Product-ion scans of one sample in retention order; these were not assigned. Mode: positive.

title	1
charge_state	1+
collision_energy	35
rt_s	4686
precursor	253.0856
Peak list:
129.019	109
150.993	999
152.033	110
179.099	46
184.935	55
197.020	66
211.169	114
212.114	43
225.015	151
235.137	264
238.219	128
$$$$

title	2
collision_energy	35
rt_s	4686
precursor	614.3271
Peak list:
235.220	107
307.281	154
443.486	110
551.298	113
555.754	117
566.894	115
567.589	290
568.360	160
569.266	112
576.189	113
577.747	218
595.393	550
596.517	999
597.387	320
$$$$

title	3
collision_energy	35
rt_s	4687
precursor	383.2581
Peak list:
282.248	54
337.181	52
341.933	115
347.224	54
364.805	608
365.408	999
$$$$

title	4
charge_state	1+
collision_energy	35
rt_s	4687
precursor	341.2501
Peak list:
135.089	46
247.195	46
323.231	999
$$$$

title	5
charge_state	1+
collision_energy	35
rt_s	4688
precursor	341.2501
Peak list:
325.305	999
$$$$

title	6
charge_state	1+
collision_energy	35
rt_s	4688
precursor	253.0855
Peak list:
129.016	158
147.024	55
151.060	999
151.911	40
154.922	40
174.932	46
176.887	41
179.112	103
197.089	75
225.202	178
235.167	360
238.158	174
$$$$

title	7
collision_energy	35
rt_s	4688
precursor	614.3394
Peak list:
290.751	107
398.110	138
425.411	100
498.294	102
506.217	100
550.703	191
567.722	177
571.312	167
573.207	158
581.581	111
585.183	156
595.695	908
596.599	999
597.509	317
$$$$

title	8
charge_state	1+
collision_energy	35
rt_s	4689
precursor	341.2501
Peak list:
325.299	999
$$$$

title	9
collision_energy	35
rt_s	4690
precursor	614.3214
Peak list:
356.895	163
512.755	174
524.717	163
550.928	299
554.469	193
567.559	303
568.532	265
578.941	159
585.972	184
595.654	703
596.320	999
597.399	154
604.721	361
606.472	155
$$$$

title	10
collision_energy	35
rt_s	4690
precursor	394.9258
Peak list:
319.291	44
376.429	182
377.415	999
$$$$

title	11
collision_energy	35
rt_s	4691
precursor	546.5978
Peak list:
163.163	116
200.983	86
365.436	116
486.081	82
487.661	84
502.128	104
502.839	84
508.363	127
510.219	106
511.472	112
517.711	118
527.753	146
528.542	999
529.527	396
$$$$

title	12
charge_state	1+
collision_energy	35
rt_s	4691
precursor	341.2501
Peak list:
121.009	60
135.095	67
147.024	42
247.276	81
314.381	168
323.288	999
324.278	903
$$$$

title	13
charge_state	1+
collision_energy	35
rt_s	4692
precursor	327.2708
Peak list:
129.024	49
214.192	43
228.173	53
250.285	79
282.284	41
309.326	269
310.291	999
$$$$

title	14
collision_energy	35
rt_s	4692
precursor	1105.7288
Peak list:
563.380	586
572.527	278
619.797	246
679.583	470
708.159	454
847.356	690
905.917	445
916.559	999
942.394	340
974.748	360
1024.871	370
1030.293	338
1059.925	195
1078.314	285
$$$$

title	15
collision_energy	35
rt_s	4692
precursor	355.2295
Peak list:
267.089	66
313.258	81
313.894	164
326.380	422
327.403	94
331.147	40
337.301	999
$$$$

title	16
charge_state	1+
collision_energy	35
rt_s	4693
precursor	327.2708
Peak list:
175.095	78
176.855	46
185.165	43
229.100	49
249.248	59
251.001	183
252.918	242
268.328	56
286.903	42
287.812	128
293.304	45
301.265	44
311.278	999
312.294	50
$$$$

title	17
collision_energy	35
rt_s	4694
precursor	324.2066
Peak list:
268.168	999
$$$$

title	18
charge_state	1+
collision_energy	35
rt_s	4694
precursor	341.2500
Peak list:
121.020	42
135.038	49
247.224	74
323.257	999
324.326	960
$$$$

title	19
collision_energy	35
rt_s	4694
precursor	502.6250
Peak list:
368.349	194
428.324	114
442.334	371
444.165	131
446.447	175
456.233	124
457.300	133
458.999	204
466.402	357
474.334	170
484.391	707
485.331	999
493.136	189
493.976	143
$$$$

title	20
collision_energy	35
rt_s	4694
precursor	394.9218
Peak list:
337.299	62
348.394	68
359.420	44
376.358	258
377.360	999
$$$$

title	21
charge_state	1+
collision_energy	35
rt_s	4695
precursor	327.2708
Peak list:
129.062	53
212.941	44
214.131	62
249.084	44
250.267	71
300.356	44
310.319	999
$$$$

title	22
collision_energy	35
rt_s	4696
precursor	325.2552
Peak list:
95.084	49
109.031	51
137.088	48
169.153	57
171.023	53
197.211	49
211.198	46
247.311	219
268.168	381
269.191	999
289.111	53
297.205	45
307.226	533
$$$$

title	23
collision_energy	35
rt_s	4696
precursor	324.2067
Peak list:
268.190	999
$$$$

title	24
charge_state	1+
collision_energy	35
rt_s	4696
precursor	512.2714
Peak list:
260.199	207
369.674	156
384.907	141
423.827	162
448.484	210
453.497	149
460.366	187
464.394	231
469.263	351
470.749	462
482.957	235
494.473	999
495.479	214
503.828	139
$$$$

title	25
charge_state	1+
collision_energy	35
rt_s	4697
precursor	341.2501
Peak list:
323.307	970
324.318	999
$$$$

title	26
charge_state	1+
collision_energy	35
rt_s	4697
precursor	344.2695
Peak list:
325.316	780
326.307	999
$$$$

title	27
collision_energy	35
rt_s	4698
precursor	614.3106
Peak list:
287.309	164
346.393	103
421.876	115
443.309	87
456.947	108
497.588	96
567.971	379
577.771	111
578.588	91
595.548	249
596.283	999
597.276	280
599.446	99
605.193	109
$$$$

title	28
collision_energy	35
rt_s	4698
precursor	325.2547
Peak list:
109.023	49
143.012	45
157.020	43
171.114	58
197.148	42
247.281	217
268.175	304
269.243	999
307.221	558
$$$$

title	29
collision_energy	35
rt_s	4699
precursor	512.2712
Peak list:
203.226	115
265.335	197
382.828	123
386.274	123
461.350	113
466.184	244
470.898	164
475.416	140
483.395	151
490.067	103
493.238	266
494.491	999
495.472	225
502.672	109
$$$$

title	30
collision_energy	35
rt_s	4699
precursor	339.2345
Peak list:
171.093	48
245.264	112
256.947	41
303.332	87
311.190	118
321.195	999
$$$$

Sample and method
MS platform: LTQ-FT (Thermo Fisher Scientific)
This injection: a blank or control run
Dataset: LC-MS analysis of parsley
